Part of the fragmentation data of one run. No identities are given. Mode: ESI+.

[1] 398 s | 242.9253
strong (>30%): 102.1291 123.1370 202.1300
medium (5-30%): 143.0331 81.0971 57.0070 145.0260 193.0600 61.9751 84.9850

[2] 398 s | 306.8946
strong (>30%): 90.9911 170.9350
medium (5-30%): 249.0840 191.0860 80.9601 238.8761 186.9470 123.0130 165.1480 246.9801

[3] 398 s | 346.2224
strong (>30%): 102.0520 247.1800 90.9170 80.9740 103.0711 143.1050 223.9930
medium (5-30%): 123.1260 278.8921 246.1010

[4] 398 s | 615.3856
strong (>30%): 216.1440 401.2880
medium (5-30%): 200.1271 123.1100 314.1371 229.1310 156.1900 170.0121 361.1750 256.2320

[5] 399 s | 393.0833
strong (>30%): 256.9600 198.9300 90.9760 189.0851 324.8450 206.8270 102.0860 120.8740 140.8990 343.0530

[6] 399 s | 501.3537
strong (>30%): 102.0640 200.1310 257.1780 471.2780 401.3040
medium (5-30%): 184.1460 123.1281 216.1400 142.0201 441.3831

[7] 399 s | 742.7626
strong (>30%): 216.8950 226.9490 218.9391 402.9460 412.8181
medium (5-30%): 424.8611 410.7691 334.6820 344.7370 342.9580

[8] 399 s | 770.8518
strong (>30%): 226.9780
medium (5-30%): 362.7900 430.9230 90.9440 294.9071 158.9721 448.8170 470.9260
weak (<5%): 216.9191

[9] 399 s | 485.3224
strong (>30%): 184.1060 102.1171
medium (5-30%): 385.2570 302.2791 123.1100 202.0741 345.1910

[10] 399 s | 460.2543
strong (>30%): 216.1611 246.1171 123.0910 360.1610
medium (5-30%): 102.1100 159.0750 320.1010 145.0540 242.0790 176.0200

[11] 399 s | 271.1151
strong (>30%): 134.9641 104.9820
medium (5-30%): 203.0350 116.9870 242.8970 81.0280 90.9200 221.0470 123.1500 144.9681

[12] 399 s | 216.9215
strong (>30%): 80.8761 155.0560 111.0851
medium (5-30%): 90.9471 173.0701 83.0831 44.9001 55.0430 101.0800 129.0880

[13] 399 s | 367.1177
strong (>30%): 244.0181 226.0310 105.0110
medium (5-30%): 80.9871 90.9860 230.9620 240.9650 162.9081 249.0930 84.9160

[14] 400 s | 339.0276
strong (>30%): 135.0130 203.0260 91.0011 270.9030
medium (5-30%): 173.0100 104.9400 159.0120 80.9041 83.0410 242.9340

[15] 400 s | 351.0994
strong (>30%): 104.9991 202.0600 80.9331 242.9060 282.9830 228.0901 230.9330 292.9440 123.1271 215.0290

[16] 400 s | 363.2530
strong (>30%): 90.9781 158.9290
medium (5-30%): 149.0031 226.9760

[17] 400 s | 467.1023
strong (>30%): 135.0270 330.9600 262.8860 218.8960 273.0560 271.0080
medium (5-30%): 80.9660 90.9831 398.9100 348.7910

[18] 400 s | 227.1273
strong (>30%): 91.0220 91.9710 54.9631
medium (5-30%): 84.0961 200.0460 55.9810 83.0890 57.0130 59.9891 84.9410

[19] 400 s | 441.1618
strong (>30%): 99.0800 91.0090 140.0960 102.0861 158.9670 80.9550 315.0660 352.1341
medium (5-30%): 134.9480 305.0510

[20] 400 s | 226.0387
strong (>30%): 104.9690 54.9341
medium (5-30%): 81.0061 117.0000 79.0130 147.0690

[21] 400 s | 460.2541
strong (>30%): 216.0860 217.0851 247.1111 246.0810 123.1110 361.1390 159.0720
medium (5-30%): 102.0980 226.9921 124.0540

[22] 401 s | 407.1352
strong (>30%): 134.9991
medium (5-30%): 203.0921 193.1081 271.0790 90.9241 338.9340 80.9491 292.9750 82.9800 310.9670

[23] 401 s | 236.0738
strong (>30%): 218.9760 141.0020 57.0380 95.0411 180.0780
medium (5-30%): 57.9960 179.0670 218.0370 76.9450 80.9720

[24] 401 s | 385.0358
strong (>30%): 225.0940 249.0590 239.0941 102.1131 191.0340 221.1241
medium (5-30%): 334.8850 123.1470 299.0500 202.1080

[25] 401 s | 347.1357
strong (>30%): 80.9201 90.9781 102.0780 142.9131 247.0690 223.9590 82.9471 103.0610 278.9001 158.9251

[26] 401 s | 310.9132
strong (>30%): 238.9970 221.1071 175.0520 225.0030 242.8530 91.0240 134.9940
medium (5-30%): 72.9990 184.8800 230.9380

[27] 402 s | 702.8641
strong (>30%): 226.9491
medium (5-30%): 362.8491 158.9810 294.9081 431.0110 90.9740

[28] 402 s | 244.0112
strong (>30%): 144.1460 102.0691 85.0480 83.0210 87.0270 54.9481 104.0581 159.9220 103.0380
medium (5-30%): 123.1220

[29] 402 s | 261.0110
strong (>30%): 80.8751 134.9400
medium (5-30%): 120.0291 203.0310 82.9530 176.9680 219.1170 142.9240 123.0570 91.0390

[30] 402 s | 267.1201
strong (>30%): 80.9751 82.9620
medium (5-30%): 140.9240 198.9870 133.0270 225.0760 99.0170 209.1240 95.0960 249.0260

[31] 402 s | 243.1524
strong (>30%): 102.0670 123.1271 202.0591
medium (5-30%): 143.0661 81.0311 56.9790 193.0970 85.0611 61.9621 145.0130

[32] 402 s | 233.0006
strong (>30%): 96.9270 105.0070 215.0800 56.9730
medium (5-30%): 82.9181 152.9250 177.0560 205.0310 132.9181 159.1510

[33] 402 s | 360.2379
strong (>30%): 102.1230 216.0771 158.9521
medium (5-30%): 123.0480 260.1270 99.0731 176.0090 163.0311 84.0250 80.9750

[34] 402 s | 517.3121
strong (>30%): 102.0380 449.2730 302.1641 200.1431 257.0781 238.9980
medium (5-30%): 470.3800 225.0060 123.0260 220.8960

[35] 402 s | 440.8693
strong (>30%): 90.9550 99.0380 80.9881 158.8931 352.2660 304.8540 372.9460 236.9790 315.0650
medium (5-30%): 135.0700

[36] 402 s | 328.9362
strong (>30%): 134.9861 203.0060 98.9690 80.9550 270.9041
medium (5-30%): 123.0421 255.1960 183.0020 197.0300 221.0320

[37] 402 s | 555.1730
strong (>30%): 240.9690 230.9420 216.9430 226.9440 350.9130 298.1880
medium (5-30%): 418.9730 292.9171 388.8451 91.0020

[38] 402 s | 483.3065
strong (>30%): 102.0150 182.1240
medium (5-30%): 123.0470 288.9700 299.2470 226.8681 415.2101 383.0930 90.9610 184.1271

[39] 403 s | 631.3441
strong (>30%): 372.2440 499.3530 371.3130 216.0280 217.1080 314.1030 564.2200 442.1220 80.9930
medium (5-30%): 124.0511

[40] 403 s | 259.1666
strong (>30%): 259.1660 190.9840 215.0240 158.9280
medium (5-30%): 80.9680 82.9230 128.9581 212.9950 240.9960 110.9680

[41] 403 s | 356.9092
strong (>30%): 90.9810 220.9500 216.0331 143.0331 123.1190 80.9550 288.9220 202.0500
medium (5-30%): 158.9440 104.9841

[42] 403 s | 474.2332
strong (>30%): 216.1010 260.1310 123.0810
medium (5-30%): 159.1001 80.9800 242.1611 102.1110 220.1600
weak (<5%): 134.0430 298.2150

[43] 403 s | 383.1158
strong (>30%): 203.0520 241.9680
medium (5-30%): 135.0350 216.0150 246.9111 126.0460 80.9010 315.1400 342.9100
weak (<5%): 256.9850

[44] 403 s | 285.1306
strong (>30%): 80.9721 90.9560
medium (5-30%): 149.0051 158.9500
weak (<5%): 144.0220 123.0211 159.9560 62.9240 142.0190

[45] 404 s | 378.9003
strong (>30%): 80.9660 242.8630 143.0051 310.9840 202.0830 175.0070 106.9430 123.1480 216.1711 320.8600

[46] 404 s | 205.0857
strong (>30%): 81.0011
medium (5-30%): 164.0090 189.0930 147.0271 90.9340 163.0080 123.0561 149.0061
weak (<5%): 133.1110 161.0201

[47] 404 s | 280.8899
strong (>30%): 82.9031 144.9480 90.9860 174.9960 81.0040 267.0340 213.0710 223.1220
medium (5-30%): 265.0500 104.9361

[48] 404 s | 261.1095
strong (>30%): 134.9820 80.9260
medium (5-30%): 203.0130 120.0631 82.9621 218.9461 243.0940 159.9811 159.0160 148.9750

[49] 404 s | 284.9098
strong (>30%): 80.9191 90.9611
medium (5-30%): 149.0231 158.9790
weak (<5%): 123.0490

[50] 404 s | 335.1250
strong (>30%): 199.9830 210.0330 123.1541
medium (5-30%): 267.9160 80.9620 91.0641 162.1441 318.1451 216.0521 275.8750

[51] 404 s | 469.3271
strong (>30%): 102.0560
medium (5-30%): 168.1690 184.2180 369.2791 123.0880 286.2220 439.3110 86.0610
weak (<5%): 410.2621 302.1850

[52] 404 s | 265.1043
strong (>30%): 80.9240 144.9670 129.0130 102.1090
medium (5-30%): 158.9350 98.9710 123.0080 205.0410 202.1550 223.0400

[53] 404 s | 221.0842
strong (>30%): 148.9671
medium (5-30%): 72.9831 205.1000 91.0410 93.0760 75.0250 177.0531 208.9530 81.0560 107.0550

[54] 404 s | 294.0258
strong (>30%): 164.0790 102.0420 226.0031 202.0880 80.9940 123.1580 176.0670
medium (5-30%): 101.1020 156.9410 203.0880

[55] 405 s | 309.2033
strong (>30%): 105.0340 58.9851 90.9070
medium (5-30%): 240.9431 172.9350 123.1251 134.8920 202.0580 190.9561 81.0040

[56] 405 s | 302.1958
strong (>30%): 102.0640 244.9100 103.0370 176.9720 123.1400
medium (5-30%): 203.0850 124.0860 90.9400 235.0630 99.0340

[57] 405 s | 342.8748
strong (>30%): 80.8880 90.9321
medium (5-30%): 202.1040 143.0350 123.1030 158.9130 216.8870 149.0000
weak (<5%): 163.0460 145.0311

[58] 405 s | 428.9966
strong (>30%): 240.9220 358.9930 105.0290 292.8610 98.9470 91.0400 172.9590 249.0380
medium (5-30%): 224.9710 73.0850

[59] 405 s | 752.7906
strong (>30%): 226.9210 218.9141 216.9910 412.8340 353.0010
medium (5-30%): 354.7740 345.0760 413.2581 420.9510 159.0031

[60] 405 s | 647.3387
strong (>30%): 216.0961 433.1730
medium (5-30%): 123.1300 386.0890 115.0550 202.1710 158.9521
weak (<5%): 486.3200 81.0510 393.0930

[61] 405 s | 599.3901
strong (>30%): 184.0401 298.1851 216.1010 385.2620 499.3060
medium (5-30%): 123.0640 302.1141 84.1040 166.0271 202.0551

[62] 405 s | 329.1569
strong (>30%): 134.9780 203.0260 98.9840 255.0670 80.9460 123.0220
medium (5-30%): 197.0730 137.0490 162.9041 270.8190

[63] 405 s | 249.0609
strong (>30%): 161.0690 190.9861 193.0930 117.9660 59.0070 107.1200 119.0040 56.9540 220.9720 188.9950

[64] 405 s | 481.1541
strong (>30%): 218.9100 216.9630 226.9190 90.9100 158.8300 230.8840 82.9151 208.8520 276.9341
medium (5-30%): 286.9480

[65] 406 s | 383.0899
strong (>30%): 203.0060
medium (5-30%): 241.9780 134.9411 216.0460 80.8960 322.9110 126.0940 268.9290 188.9261 247.0400

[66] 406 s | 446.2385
strong (>30%): 99.0321 360.0230 101.9550
medium (5-30%): 358.9570 73.0171 91.0200 246.1540 202.0820 149.0350 346.0340

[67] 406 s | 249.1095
strong (>30%): 145.0070 99.0670 202.1220 81.0611 84.0751 102.1320 57.9230 123.0640 158.9931 100.9800

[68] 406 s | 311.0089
strong (>30%): 239.0930 221.0450 174.9901 224.9420 242.8790 90.9650
medium (5-30%): 230.8900 134.9500 73.0590 184.8700

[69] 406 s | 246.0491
strong (>30%): 102.0980 99.0820 84.0290 189.0090 115.0960 101.0360 164.0990 146.1100
medium (5-30%): 161.9780 145.0210

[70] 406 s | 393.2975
strong (>30%): 123.1181 143.0040 202.1570 193.0511 102.0211 199.9200 216.1160 81.0491 287.2050 184.0090

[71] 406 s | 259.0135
strong (>30%): 80.9040 190.9930 214.9630 82.9770 159.0030 101.0270 212.8290 128.9650
medium (5-30%): 167.0520 140.9460

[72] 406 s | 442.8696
strong (>30%): 238.9810 249.0250 90.9710 221.0350 170.9290 158.9750 190.9740
medium (5-30%): 306.8820 80.9390 324.7850

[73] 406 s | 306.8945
strong (>30%): 104.9140 90.9611
medium (5-30%): 59.0111 172.9570 135.0820 241.0551 190.9770 222.8411 249.0360 123.0670

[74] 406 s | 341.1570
strong (>30%): 91.0260 99.0400 73.0411 272.9790 205.0090
medium (5-30%): 209.0440 325.0230 80.9621 54.9341 146.9140

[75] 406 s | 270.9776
strong (>30%): 134.9931 105.0201
medium (5-30%): 202.9760 117.0011 80.9401 123.0721 142.0531 242.9550 82.9311
weak (<5%): 90.9860

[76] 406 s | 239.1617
strong (>30%): 221.0661 91.0331 44.9221
medium (5-30%): 89.1240 105.0141 73.0330 123.0910 109.1140 56.9280 92.0531

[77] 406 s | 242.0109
strong (>30%): 157.9641 168.0830 216.0420 86.0281 126.0580 175.9810 160.0350
medium (5-30%): 101.0530 114.0451 213.9680

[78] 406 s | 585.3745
strong (>30%): 284.2080 102.0370 202.1240 184.1250 385.2621 485.2200
medium (5-30%): 123.0570 449.2501 216.1271 402.1460

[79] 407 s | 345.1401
strong (>30%): 222.0211 80.9650 91.0400 82.9390
medium (5-30%): 204.0661 102.0581 140.9120 123.0110 218.9380 208.9730

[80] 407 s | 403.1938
strong (>30%): 99.0540 226.0200 296.1080 123.0641 225.0260 80.9830 239.9821 266.9200 197.0311 149.0530

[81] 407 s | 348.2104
strong (>30%): 185.1980 184.1400
medium (5-30%): 212.9630 144.9890 147.0160 82.8970 80.9421 104.9850 230.8800 234.9580

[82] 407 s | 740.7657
strong (>30%): 216.9601 226.9030 342.8810
medium (5-30%): 400.8060 410.8370 274.8830 352.9771 468.8911 206.8981 332.7480

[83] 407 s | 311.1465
strong (>30%): 239.0461 221.0690 174.9370 225.0090 242.9310
medium (5-30%): 91.0080 73.0431 135.0540 230.9511 253.0121

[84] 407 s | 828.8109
strong (>30%): 226.8710 216.8790 420.8180
medium (5-30%): 352.8180 294.9010 353.1481 430.9921 362.9190 449.1020 488.7271

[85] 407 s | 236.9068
strong (>30%): 90.9540 190.9870 219.0950 219.9570 177.1210 95.0430
medium (5-30%): 179.1440 163.0320 56.9040 123.0350

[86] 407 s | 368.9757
strong (>30%): 298.9830 166.9940 149.0441 232.9411 104.9881
medium (5-30%): 96.9380 327.0920 240.8630 90.9870 281.0500

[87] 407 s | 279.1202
strong (>30%): 148.9830 80.9430
medium (5-30%): 56.9930 90.9700 82.9820 142.9541 220.9740
weak (<5%): 87.0171

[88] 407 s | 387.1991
strong (>30%): 134.9671 227.0181 143.0690 183.0980 255.0080 80.9630 251.0161 191.0641 123.0570 223.0270

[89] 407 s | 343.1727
strong (>30%): 80.9660 90.9930
medium (5-30%): 202.0560 220.1000 123.0431 143.0681 158.9620 162.9720 148.9521 216.9440

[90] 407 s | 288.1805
strong (>30%): 74.0490 162.1000 146.9760
medium (5-30%): 165.0390 100.0370 57.9461 82.9920 72.0600 156.0550 113.0410

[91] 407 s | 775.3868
strong (>30%): 216.1390 561.2120
medium (5-30%): 586.3030 299.9330 91.0320 514.3220 80.9500 270.0180 367.0911 474.0831

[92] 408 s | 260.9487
strong (>30%): 135.0681 80.8980
medium (5-30%): 120.0650 202.9430 177.0150 243.2581 82.9490 219.0291 62.9280 201.0750

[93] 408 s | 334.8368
strong (>30%): 80.9270 82.9530
medium (5-30%): 90.9910 140.9841 202.0791 102.0270 198.9220 285.0101 266.8091 276.8670

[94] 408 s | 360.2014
strong (>30%): 102.0701 216.1240 158.9630
medium (5-30%): 260.1010 175.9570 98.9690 80.9600 73.0220 62.0440 220.1690

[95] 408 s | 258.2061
strong (>30%): 158.1521 58.0000 100.9370 123.1050 240.1290 144.9590 117.9910 84.0610 102.0790
medium (5-30%): 199.9930

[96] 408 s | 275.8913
strong (>30%): 90.9510 80.9760 98.9741 222.0170 204.0660
medium (5-30%): 150.0390 225.7661 258.1310 217.9130 120.0721

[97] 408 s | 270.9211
strong (>30%): 135.0350 104.9471
medium (5-30%): 202.9850 81.0030 117.0000 242.9021 123.1070
weak (<5%): 82.9460 220.9500

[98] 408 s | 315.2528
strong (>30%): 102.0601 123.0930 193.1201 202.0690 246.1960 81.0520
medium (5-30%): 134.9780 143.0971 145.1140 265.1540

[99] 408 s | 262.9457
strong (>30%): 134.9751 82.8990 202.9731 80.9710
medium (5-30%): 64.9781 145.0170 234.9570 122.0591 123.0790 99.0050

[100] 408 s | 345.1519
strong (>30%): 222.0650 80.8751 82.9381 90.9260 204.0730
medium (5-30%): 140.9951 123.0321 102.1400 286.9940 209.0291

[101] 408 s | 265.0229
strong (>30%): 80.9751 145.0081 128.8860
medium (5-30%): 102.1070 158.9561 98.9650 205.0921 202.0360 84.0270 123.0930

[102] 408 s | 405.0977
strong (>30%): 80.9950 105.0061 200.9641 64.8830 90.8901 134.9451 82.8941 216.9250 230.9830 164.9521

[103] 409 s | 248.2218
strong (>30%): 106.1240
medium (5-30%): 88.0640 56.9561 204.0901 69.9890 159.9920 120.1411
weak (<5%): 164.1330 103.1020 98.9250

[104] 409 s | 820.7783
strong (>30%): 216.9950 226.9160 218.9321 412.8740 354.8451 352.8191
medium (5-30%): 344.8310 276.8430 422.7141 355.2370

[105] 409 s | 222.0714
strong (>30%): 204.1160
medium (5-30%): 73.0100 91.0350 73.9501 92.0691 100.0471
weak (<5%): 166.0010

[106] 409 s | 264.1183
strong (>30%): 222.0900 204.0430
medium (5-30%): 57.9840 123.1070 206.0121 246.2910
weak (<5%): 81.0041 221.1380 202.0840 245.9350

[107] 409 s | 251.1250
strong (>30%): 58.9921
medium (5-30%): 148.9901 98.9840 134.9740 191.0710 57.0360 233.0611 95.1161 152.9651 192.9910

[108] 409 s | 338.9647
strong (>30%): 135.0170 203.0200 90.9120 270.9590
medium (5-30%): 104.9790 172.9561 80.8780 82.9550 242.9350 158.8850

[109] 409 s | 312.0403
strong (>30%): 176.0860
medium (5-30%): 264.1771 240.0390 221.1130 222.1160 90.9761 226.0420 239.0510 73.0540 108.0050

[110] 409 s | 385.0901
strong (>30%): 249.0791 225.0020 191.0181 239.1160 102.1131 221.0280
medium (5-30%): 299.0370 202.1241 99.0720 91.0480

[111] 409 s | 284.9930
strong (>30%): 80.9301 91.0290
medium (5-30%): 149.0040 159.0420
weak (<5%): 99.0340 143.0650 123.0760

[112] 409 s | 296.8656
strong (>30%): 90.9600 226.9430 160.9720 80.9710 225.0770 229.0020
medium (5-30%): 283.0410 226.0950 170.9810 78.9750

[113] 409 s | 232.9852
strong (>30%): 104.9970 96.9090 215.0760 82.9211 56.9110 153.0420
medium (5-30%): 174.9701 58.9210 158.9920 62.9021

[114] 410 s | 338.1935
strong (>30%): 184.0771 338.1890
medium (5-30%): 102.0730 133.9691 202.0320 123.0780 210.0941 84.0330 101.0060 175.9691

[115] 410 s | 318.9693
strong (>30%): 134.9391 80.9140 203.1010 191.0200
medium (5-30%): 98.9930 182.9340 250.9440 90.9601 83.0020 138.9170

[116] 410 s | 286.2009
strong (>30%): 84.9850 86.0240 81.0190
medium (5-30%): 244.0040 226.0010 57.0521 149.9750 91.0510 144.9391 159.9731

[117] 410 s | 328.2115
strong (>30%): 202.1140 239.0851 123.1040 143.1120 102.1011 221.0420 228.1880 81.0490 216.1030 84.0520

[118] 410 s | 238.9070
strong (>30%): 221.0771 91.0240
medium (5-30%): 44.9250 72.9690 88.9960 105.0331 123.0250 109.0340 64.9590 56.9140

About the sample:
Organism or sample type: Homo sapiens
Instrument: Orbitrap Eclipse
Material: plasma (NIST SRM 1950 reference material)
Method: MS/MS in quadrupole linear ion trap
Study: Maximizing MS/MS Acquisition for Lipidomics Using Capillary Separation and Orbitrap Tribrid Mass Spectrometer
